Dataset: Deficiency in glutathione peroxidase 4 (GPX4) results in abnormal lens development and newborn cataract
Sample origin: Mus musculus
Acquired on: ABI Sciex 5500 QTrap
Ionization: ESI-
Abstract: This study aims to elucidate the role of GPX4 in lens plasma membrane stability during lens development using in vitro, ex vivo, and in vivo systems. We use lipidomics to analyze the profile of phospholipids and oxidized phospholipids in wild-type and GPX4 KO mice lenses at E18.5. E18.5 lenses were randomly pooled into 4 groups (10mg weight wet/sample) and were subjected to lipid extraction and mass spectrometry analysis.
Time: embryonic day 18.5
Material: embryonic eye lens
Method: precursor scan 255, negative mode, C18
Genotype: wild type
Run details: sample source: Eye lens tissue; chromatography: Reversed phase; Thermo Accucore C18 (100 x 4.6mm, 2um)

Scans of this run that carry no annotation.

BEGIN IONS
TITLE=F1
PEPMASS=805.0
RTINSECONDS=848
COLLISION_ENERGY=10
255.2 91
256.3 6
281.2 100
281.8 6
282.2 9
282.4 7
347.0 3
441.1 4
458.9 5
480.2 12
480.4 7
481.2 12
486.9 9
505.0 6
506.2 13
507.2 11
508.2 6
744.4 56
745.4 59
END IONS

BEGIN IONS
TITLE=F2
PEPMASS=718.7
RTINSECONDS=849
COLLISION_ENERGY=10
255.2 100
255.6 4
323.0 4
368.9 4
389.0 4
401.0 4
405.0 9
411.0 15
414.9 4
429.0 9
433.0 6
453.0 13
458.8 4
469.1 6
474.8 4
480.2 52
494.9 31
538.9 4
554.9 4
577.8 6
619.0 10
638.8 4
658.9 4
718.4 62
718.9 4
719.1 16
END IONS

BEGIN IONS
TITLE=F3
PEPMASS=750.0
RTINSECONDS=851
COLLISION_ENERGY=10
227.2 50
255.2 22
303.2 52
303.4 18
331.2 40
356.0 20
357.0 20
383.9 20
391.0 25
430.9 15
436.1 22
448.9 38
458.9 25
462.0 50
464.2 92
466.1 18
470.1 52
474.9 12
476.0 12
481.8 15
486.0 67
512.1 35
545.9 25
567.9 12
569.9 35
585.9 27
604.1 60
623.8 38
629.9 12
650.0 50
669.9 15
671.8 15
690.5 25
703.8 30
749.7 15
749.9 100
END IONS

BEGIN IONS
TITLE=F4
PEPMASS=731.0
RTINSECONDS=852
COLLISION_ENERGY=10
315.0 16
342.9 16
348.9 22
353.0 19
391.0 19
403.0 17
405.1 23
447.1 20
456.9 27
460.9 24
466.9 31
468.9 19
478.9 22
488.9 19
495.0 17
500.9 19
504.9 17
506.9 25
514.9 25
524.9 24
526.9 30
546.9 43
550.9 19
567.0 37
570.9 41
586.9 22
590.9 25
606.9 17
610.9 27
622.2 17
630.9 22
644.9 25
650.9 35
670.9 32
691.0 38
730.9 100
END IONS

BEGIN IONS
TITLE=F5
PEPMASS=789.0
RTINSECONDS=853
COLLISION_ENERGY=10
305.4 28
311.2 23
349.3 28
377.1 64
379.0 23
383.0 28
444.9 38
460.9 34
464.2 42
464.9 23
490.2 23
492.3 26
493.0 58
496.9 36
512.9 30
514.9 30
518.8 28
520.9 28
522.8 47
524.9 25
529.0 45
544.9 100
555.0 30
562.9 34
564.9 53
567.0 38
582.9 28
628.9 87
641.0 34
644.9 45
648.9 25
664.9 34
668.8 47
729.4 28
748.8 26
788.8 53
END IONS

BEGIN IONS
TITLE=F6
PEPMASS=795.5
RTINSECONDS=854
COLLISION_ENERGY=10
255.2 3
282.2 5
297.2 2
303.3 3
331.3 4
332.2 6
393.0 3
411.9 3
441.8 2
467.1 4
470.9 2
481.2 2
502.9 3
507.1 3
509.3 2
511.1 3
517.0 5
534.9 2
550.9 2
567.8 2
569.9 3
573.0 3
588.8 3
607.0 2
615.0 2
650.0 2
694.9 2
695.8 2
714.8 3
719.3 2
734.9 2
735.9 2
745.4 8
755.9 6
775.8 2
795.5 100
END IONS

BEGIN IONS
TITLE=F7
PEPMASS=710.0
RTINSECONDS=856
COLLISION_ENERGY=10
317.0 27
325.0 13
346.0 10
367.9 32
389.0 16
398.0 15
405.9 21
412.3 12
435.0 17
437.9 13
445.9 13
458.0 18
461.0 15
464.0 14
465.9 25
470.9 13
482.0 11
483.9 14
498.0 22
505.9 20
518.0 11
525.0 13
526.1 17
539.9 17
544.0 13
545.9 17
569.9 24
581.9 13
585.9 11
588.0 15
609.9 19
629.9 36
649.9 44
669.9 36
689.8 19
709.9 100
END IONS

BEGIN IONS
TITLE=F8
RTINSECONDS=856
718.8 40
744.9 16
779.0 100
791.4 7
805.2 69
832.9 4
END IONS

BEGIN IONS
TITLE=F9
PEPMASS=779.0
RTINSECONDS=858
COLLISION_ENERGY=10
255.2 100
256.2 25
283.3 3
315.0 7
378.9 5
453.0 4
462.2 7
466.9 8
478.0 6
480.2 38
481.3 15
574.8 3
612.8 5
659.1 8
718.4 23
718.8 5
719.1 4
719.4 50
778.9 4
END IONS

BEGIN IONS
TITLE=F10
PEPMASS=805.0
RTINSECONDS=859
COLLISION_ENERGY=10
255.2 74
255.5 4
255.8 3
256.2 16
281.2 63
282.2 15
361.0 6
386.9 5
398.9 4
403.0 5
467.0 14
480.2 26
481.2 4
488.2 3
493.0 4
498.9 6
506.3 41
506.9 12
507.2 8
508.3 4
516.9 4
536.0 9
538.9 10
544.9 3
551.9 9
600.8 11
636.8 6
744.4 88
744.8 6
745.4 100
END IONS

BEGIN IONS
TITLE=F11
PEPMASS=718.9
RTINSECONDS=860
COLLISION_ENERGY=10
255.2 100
319.1 6
384.0 15
409.0 12
425.0 23
435.0 14
442.9 6
451.1 3
454.9 8
464.9 6
474.9 6
480.1 30
509.0 9
512.0 6
513.0 6
516.8 14
526.8 6
533.0 24
534.8 27
551.0 6
552.9 18
575.0 30
598.9 6
614.9 5
638.9 23
658.9 6
678.9 8
699.0 18
718.9 12
END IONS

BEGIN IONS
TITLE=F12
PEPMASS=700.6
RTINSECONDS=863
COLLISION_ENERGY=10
253.3 24
255.2 52
281.2 94
300.9 24
344.9 11
368.9 20
375.2 28
391.0 12
393.0 13
418.3 36
421.0 14
435.1 20
436.2 100
436.5 24
436.9 32
438.9 14
448.9 23
456.9 18
462.2 28
472.9 19
476.9 48
508.9 12
512.9 16
516.8 17
536.9 43
540.9 16
552.9 12
556.9 28
560.9 16
580.9 14
620.9 22
640.9 13
660.9 27
681.0 28
700.4 57
700.9 35
END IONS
